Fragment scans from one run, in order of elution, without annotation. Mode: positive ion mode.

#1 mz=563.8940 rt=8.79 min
89.0586|13,115.0794|12,150.1312|9,212.1429|13,227.2010|100,228.2014|31,255.2314|11,282.2842|26,
283.2701|16,301.1929|12,310.3119|31,327.3344|9,339.2473|12,515.3251|10,519.1829|10,561.3904|20,
562.3298|22,563.8961|42

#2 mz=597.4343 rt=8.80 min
594.4868|1,597.4345|100

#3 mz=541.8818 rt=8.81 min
95.0819|9,118.0950|6,183.1793|6,186.1204|5,195.2083|6,203.1339|6,216.1478|6,227.1990|100,
228.1985|7,244.1621|6,255.2320|9,311.1771|6,323.2085|5,395.1733|5,419.2230|6,441.2456|6,
533.9009|6,538.3651|7

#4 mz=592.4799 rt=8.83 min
87.0434|5,115.1127|14,117.0900|24,171.1370|69,173.1525|16,175.1315|19,199.1701|71,200.1730|6,
227.2004|60,228.2053|12,233.1772|9,255.2312|71,256.2377|12,310.3093|13,327.3377|9,339.3263|6,
575.4575|6,592.4786|100

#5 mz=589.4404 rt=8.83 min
99.0794|8,115.1138|20,116.1170|8,117.0907|57,171.1389|68,173.1515|20,175.1340|23,199.1698|93,
227.1998|100,228.2037|12,233.1724|18,255.2313|92,262.1923|6,310.3085|18,465.3463|6,586.3991|13,
586.4377|26,587.4128|13

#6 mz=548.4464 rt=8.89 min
171.0904|6,171.1417|32,186.1271|7,198.8378|7,199.1703|49,227.2001|100,228.2022|13,255.2333|52,
256.2336|16,311.2939|6,379.1786|5,531.4268|9,539.8873|5,545.3567|8,546.3943|6,546.4896|5,
546.8984|5,548.4468|19

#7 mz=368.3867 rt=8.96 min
96.0857|68,111.0410|78,119.0860|85,144.1405|39,147.0662|61,175.1261|80,177.1059|66,198.1261|54,
204.1195|56,299.0599|54,350.3500|44,355.0390|51,366.2064|41,366.3160|46,366.3816|100

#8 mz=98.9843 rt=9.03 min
80.9726|5,98.9838|100

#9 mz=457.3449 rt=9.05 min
136.0760|9,177.0912|7,191.1826|6,284.2661|8,354.1868|6,412.8316|6,437.4597|9,453.0076|6,
455.3321|5,455.4441|5,457.3416|100

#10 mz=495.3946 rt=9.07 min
95.0805|5,98.9835|100,153.0042|7,224.2345|5,255.2312|6,259.1218|5,280.3025|5,283.2685|6,
435.3629|23,453.2840|5,453.3173|5,453.3441|6,457.3365|11,493.2358|18

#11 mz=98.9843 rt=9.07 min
98.0712|6,98.9841|100

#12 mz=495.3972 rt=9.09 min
98.9827|100,100.9868|5,115.0753|7,116.9927|11,131.0316|5,203.1265|10,267.1660|15,284.8052|8,
287.1613|6,317.3192|5,433.3263|8,435.3588|20,436.2984|5,436.3561|17,457.3449|12,492.3778|8,
493.2913|7,495.4010|9

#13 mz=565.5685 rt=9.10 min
81.0313|8,91.9484|5,98.9849|4,117.0857|7,172.0584|4,215.1475|6,281.2930|15,282.2809|91,
283.2796|8,299.3025|9,309.3306|20,310.3102|100,311.3130|19,312.3072|5,327.3353|18,492.9466|5,
563.3815|8,565.5702|81

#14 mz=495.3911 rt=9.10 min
87.0404|7,98.9837|100,115.0728|6,116.9945|15,155.1780|6,169.1962|7,203.1307|6,205.0476|6,
229.1423|7,250.2541|9,255.2498|8,267.1692|29,327.2083|6,419.0774|7,435.3538|16,457.3469|16,
493.4513|7,493.5569|5

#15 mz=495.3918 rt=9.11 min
80.9730|5,89.0605|6,98.9836|100,99.0825|5,116.9945|5,150.0952|5,267.1716|19,282.3182|5,
297.1484|5,318.7950|5,340.2113|6,371.2236|5,391.3087|5,435.3563|20,436.3698|16,454.3342|9,
457.3371|8,493.3704|5

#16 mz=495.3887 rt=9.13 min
98.9842|100,99.1170|5,171.0113|9,199.1728|5,256.2507|4,267.1721|24,435.3637|13,436.3685|11,
453.3219|5,457.3369|4

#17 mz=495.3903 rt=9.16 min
87.0417|14,95.0867|6,98.9565|7,98.9836|100,116.9901|11,221.0962|5,267.1695|23,268.1781|6,
318.1337|6,435.3598|46,436.3564|8,437.4196|5,446.7066|5,450.9884|5,453.3284|11,465.3577|5,
481.3817|5,493.2281|12

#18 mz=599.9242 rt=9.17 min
87.0428|18,133.0904|9,181.0873|8,199.1706|13,221.1400|8,227.1991|64,228.2090|17,255.2360|46,
256.2365|13,283.2708|18,309.2746|10,311.2890|8,342.7324|9,591.4009|10,597.2991|8,597.9587|9,
598.4045|10,599.9242|100

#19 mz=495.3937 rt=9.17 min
87.0431|7,98.9833|100,267.1729|21,435.3572|12,436.3709|5,454.3365|4,457.3450|8

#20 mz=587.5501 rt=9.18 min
98.9847|4,115.0745|4,115.1124|5,117.0882|10,183.1158|4,199.1715|7,227.1986|16,239.2363|4,
255.2296|15,271.2329|5,283.2587|8,311.2919|5,331.2027|4,584.5779|5,585.4026|6,585.4592|4,
585.9069|5,587.5468|100

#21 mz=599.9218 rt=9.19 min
81.0334|12,87.0430|25,133.0869|15,135.1216|13,166.0928|17,199.1684|16,227.1993|70,228.2051|14,
230.1605|14,255.2303|100,256.2333|21,258.1729|12,283.2627|21,392.2604|16,538.0939|17,597.4365|12,
598.3849|11,599.9230|99

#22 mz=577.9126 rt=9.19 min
85.0980|13,95.0838|33,117.0910|16,227.1991|95,228.1973|25,229.1288|14,244.1548|13,255.2335|100,
256.2361|20,265.1718|16,280.2643|13,310.3131|30,349.3457|17,352.2520|20,568.9544|22,575.3718|59,
576.3702|21,577.9130|68

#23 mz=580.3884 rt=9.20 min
81.0292|3,117.0897|5,175.1338|5,183.1711|3,227.2009|20,228.1997|5,255.2323|20,256.2356|7,
283.2627|4,377.2180|4,577.3003|4,577.4000|3,577.4523|7,577.5085|5,577.9063|8,577.9479|3,
578.4190|6,580.3895|100

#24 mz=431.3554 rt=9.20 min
98.9836|100,116.9966|5,151.0743|4,165.0522|4,165.0924|13,167.0698|13,191.1011|7,219.1380|6,
221.1162|4,429.3011|7,429.3713|11,431.3504|47

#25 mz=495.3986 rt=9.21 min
87.0459|6,98.9833|100,116.9950|17,267.1711|18,435.3584|23,436.3616|7,453.3376|4,457.3426|11,
493.2246|4

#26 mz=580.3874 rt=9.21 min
81.0307|5,87.0424|5,117.0907|13,175.1365|4,199.1672|5,227.2004|25,228.2030|14,238.8557|4,
244.1679|5,255.2325|20,256.2335|6,282.2733|4,332.2293|4,564.5684|4,577.5156|5,577.9127|23,
578.4084|12,580.3860|100

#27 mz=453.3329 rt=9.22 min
98.9827|48,116.9923|26,140.0663|4,147.1239|10,171.1242|4,187.0348|25,188.9133|6,205.0492|6,
206.0530|6,253.1283|7,267.1699|11,315.1561|6,341.2380|5,394.2940|4,420.0429|6,451.1933|4,
451.2204|6,453.3318|100

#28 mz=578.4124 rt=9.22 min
81.0304|23,87.0391|28,117.0927|36,175.1300|53,186.1252|22,199.1718|22,215.1447|33,227.2000|100,
228.2012|31,233.1737|40,241.0638|24,251.1865|29,255.2342|46,256.2363|22,352.2500|34,575.3751|92,
576.3802|95,576.4725|25

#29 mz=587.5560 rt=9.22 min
99.0817|4,117.0922|11,157.0845|4,175.0959|5,199.1671|4,206.1386|6,233.1726|5,244.1733|5,
254.1921|5,292.1700|4,415.8137|4,417.1774|4,488.2393|5,511.2146|4,543.3282|6,585.3817|6,
585.9316|6,587.5480|100

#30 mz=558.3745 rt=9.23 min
87.0424|8,99.0169|6,124.0881|40,145.0940|6,193.1823|6,227.1988|26,228.2088|8,255.2340|10,
264.2697|7,311.2989|6,511.3434|6,538.3897|6,555.4384|7,555.4905|7,555.8931|10,556.3578|14,
556.4153|7,558.3777|100

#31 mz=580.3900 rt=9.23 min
87.0482|13,117.0916|19,175.1328|9,177.1122|9,207.1995|10,215.1468|8,227.1982|13,255.2285|16,
283.2632|11,310.3112|13,330.7295|8,347.2428|9,350.7265|8,377.2176|8,544.6743|8,577.5503|16,
577.9065|9,580.3893|100

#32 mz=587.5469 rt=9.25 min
82.9450|5,146.1123|4,153.1138|4,206.1314|4,211.1537|4,214.1476|4,228.2010|5,247.7785|7,
267.1735|5,313.1961|6,331.2325|4,374.2987|5,426.3245|4,454.2292|5,513.2568|4,580.3978|7,
584.4697|5,587.5491|100

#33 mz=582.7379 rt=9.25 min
87.0418|17,89.0653|15,117.0906|35,186.1186|25,204.1624|20,255.2435|16,267.1769|15,282.2843|25,
296.2917|21,360.2598|17,439.3253|16,493.2960|18,545.3730|17,561.2269|17,579.5611|33,580.3918|47,
580.5663|19,580.8856|100

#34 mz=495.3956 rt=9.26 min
87.0424|8,98.9825|100,116.9957|14,187.0361|27,195.1195|7,227.1978|5,267.1702|38,435.3584|32,
453.3330|39,454.3286|7,457.3445|5,479.3909|4,493.5601|8

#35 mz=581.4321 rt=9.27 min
80.0554|2,87.0421|2,117.0879|2,139.1094|2,175.1336|3,186.1231|3,215.1444|2,227.2062|2,
247.8366|2,255.2327|2,259.8549|2,280.2673|2,367.3553|4,389.2577|3,398.4895|2,579.2580|2,
579.5447|3,581.4384|100

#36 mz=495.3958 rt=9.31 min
98.9833|100,116.9915|8,187.0385|12,267.1675|16,283.2683|6,391.1726|4,435.3552|20,436.3564|8,
453.3340|19,455.3365|4,484.8424|4,493.5460|5,495.3929|6

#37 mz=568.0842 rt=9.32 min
175.1321|6,281.2927|19,282.2792|78,283.2797|16,299.3057|21,300.3113|6,309.3271|13,310.3108|100,
311.3144|18,312.3133|4,327.3385|9,328.3431|5,565.5669|77,566.5726|33

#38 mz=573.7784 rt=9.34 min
117.0891|11,157.1074|7,171.1365|9,175.1319|12,186.1293|7,227.1992|100,228.2063|10,233.1720|11,
244.1664|5,255.2308|4,283.2662|8,291.2165|4,559.4638|5,570.4070|4

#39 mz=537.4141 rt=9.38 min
87.0417|2,199.9133|2,281.2961|3,281.9662|1,282.2780|14,283.2865|2,299.3076|3,318.8885|1,
331.0997|1,418.8903|1,479.4268|1,486.8232|2,489.8005|1,500.2714|2,518.4877|1,518.5478|1,
520.4858|1,537.4111|100

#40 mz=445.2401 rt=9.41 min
97.0992|10,142.0767|5,149.1329|8,193.0812|9,207.1066|8,216.1019|7,271.1914|6,309.3164|7,
326.1427|7,358.2016|9,360.0283|5,401.4073|7,428.4410|8,442.2763|8,442.4465|6,443.2980|17,
443.3365|25,445.2451|100

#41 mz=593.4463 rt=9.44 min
87.0443|13,117.0908|100,118.0970|15,175.1336|68,186.1244|21,207.1240|11,215.1470|29,227.2064|15,
233.1725|37,244.1738|23,271.8763|11,310.2774|27,310.3093|50,312.2993|12,327.3073|17,328.3381|11,
590.4405|14,591.3392|13

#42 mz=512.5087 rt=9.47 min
98.9836|16,99.0755|11,116.9928|12,144.0746|11,157.1221|15,187.1755|12,227.2002|13,242.2511|24,
252.2724|17,264.2684|14,266.2452|10,268.1700|11,270.2786|49,494.4952|100,495.5138|10,509.5467|11,
510.3983|28,512.5015|70

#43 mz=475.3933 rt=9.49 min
98.9836|100,116.9940|10,173.0171|5,267.1699|10,435.3576|19,473.3072|8,473.3845|4,475.3963|7

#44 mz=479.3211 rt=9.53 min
87.0441|6,98.9827|100,116.9945|22,152.9993|5,156.9384|6,171.0127|4,227.1999|5,267.0692|4,
267.1685|11,315.2720|4,435.3564|9,479.3241|55

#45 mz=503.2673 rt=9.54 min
121.0261|54,123.1146|36,143.1046|63,173.0119|68,243.1920|39,323.2698|36,333.2953|47,348.2723|42,
399.2020|42,411.2732|37,421.4066|64,454.4109|58,457.3263|36,467.1569|42,500.3538|51,501.3000|100,
501.3349|53,501.5076|86

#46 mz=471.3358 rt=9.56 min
140.0762|11,171.0115|7,175.1279|9,177.1058|5,211.1650|9,269.1448|6,311.3002|8,317.2509|8,
362.1947|5,423.3317|5,450.4280|6,468.4471|6,469.1960|7,469.3108|5,471.3304|100

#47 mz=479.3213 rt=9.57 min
87.0435|7,98.9575|4,98.9835|100,100.9882|6,116.9948|13,267.1700|15,268.1727|7,311.1173|6,
311.3016|6,403.9289|4,435.3652|19,436.3597|12,476.4174|5,476.4451|4,479.3201|54

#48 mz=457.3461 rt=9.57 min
80.0542|79,120.0443|89,132.9866|76,137.0987|82,187.0381|100,190.8993|71,289.1622|100,318.0900|76,
365.0936|55,369.2211|50,411.3910|68,455.3068|53,455.3344|50,455.4221|55

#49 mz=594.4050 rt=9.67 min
103.9730|9,130.0816|8,156.0929|8,157.1029|8,185.1304|12,195.1450|8,227.1998|16,255.2352|15,
283.2644|16,310.3149|16,433.3164|10,475.2738|8,509.3272|10,517.3775|9,547.4211|8,592.4426|15,
592.5261|24,594.4058|100

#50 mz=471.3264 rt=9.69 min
166.0580|6,200.8822|8,251.0418|16,301.1852|6,318.7697|5,337.1255|5,348.2114|5,387.1924|9,
412.8934|8,452.3163|10,468.2646|5,468.3422|4,469.2122|7,469.3062|4,469.3505|6,471.3279|100

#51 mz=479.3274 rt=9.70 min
98.9833|100,116.9961|8,117.9988|5,133.0867|4,133.1024|5,177.0970|6,267.1773|5,311.1358|12,
311.2751|5,419.2396|4,421.2148|6,435.3639|12,436.3616|12,438.3677|4,476.4151|8,477.3083|8,
477.3919|5,479.3220|78

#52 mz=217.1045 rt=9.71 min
80.9450|5,133.9267|11,151.9392|7,174.9572|6,217.1062|100

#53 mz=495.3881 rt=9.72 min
85.1016|6,87.0413|4,98.9839|100,116.9930|10,204.1264|4,233.8035|5,253.0625|4,267.1716|41,
312.8056|5,364.1820|5,435.3687|19,436.3675|20,453.3259|8,453.3644|5,457.3428|9,492.9284|4,
493.2443|11,493.3286|8

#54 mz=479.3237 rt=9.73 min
89.0571|4,98.9834|100,115.9651|5,116.9901|4,119.0865|4,124.9366|13,142.9497|7,200.9362|5,
255.2480|4,256.2612|4,267.1703|9,285.1821|5,311.1400|6,312.1365|5,383.0537|5,435.3549|4,
477.4353|4,479.3253|95

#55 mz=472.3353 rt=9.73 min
98.9837|30,120.0756|32,121.0162|39,201.1951|28,215.1229|24,228.1995|25,251.0540|33,262.2181|37,
267.1711|46,303.1610|18,383.1951|21,391.3182|30,425.2918|21,425.3264|23,435.3617|26,454.3074|25,
469.2321|34,472.3349|100

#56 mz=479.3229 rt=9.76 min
87.0436|5,98.9835|100,116.9974|6,117.0711|4,267.1779|5,285.1920|5,293.1685|4,311.1409|12,
435.3528|5,479.3257|86

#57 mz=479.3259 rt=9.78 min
98.9833|90,114.1405|4,124.9348|4,180.9973|5,184.1294|6,231.0984|5,264.8390|4,267.1721|12,
311.1320|15,315.0930|6,435.3566|9,436.3455|7,477.2290|4,477.3977|5,479.3243|100

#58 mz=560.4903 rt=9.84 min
87.0428|17,106.9307|12,124.0856|57,175.1365|12,183.0716|15,199.1626|20,203.1292|12,214.1183|15,
215.1486|12,227.1984|100,228.2095|23,255.2298|74,342.2234|12,347.1353|12,349.2636|12,411.2654|12,
515.3178|26,529.0528|15

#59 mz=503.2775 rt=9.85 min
290.8221|3,332.2586|6,335.3538|4,341.1979|4,353.2312|6,357.1768|5,399.2434|5,401.2503|4,
441.4518|7,457.2744|6,459.3243|5,483.3482|8,500.3827|13,501.1686|5,501.2164|3,501.3036|3,
501.3377|12,503.2844|100

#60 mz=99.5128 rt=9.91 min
88.0030|87,89.0030|100,97.0015|62

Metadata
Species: Homo sapiens
Mass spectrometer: maXis
Study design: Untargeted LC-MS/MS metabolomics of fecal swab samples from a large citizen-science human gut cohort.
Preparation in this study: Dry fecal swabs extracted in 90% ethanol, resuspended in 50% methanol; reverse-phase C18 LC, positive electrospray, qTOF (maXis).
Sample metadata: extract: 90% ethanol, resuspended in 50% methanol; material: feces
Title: AmericanGut3K dataset
Tags: Fecal
Accession: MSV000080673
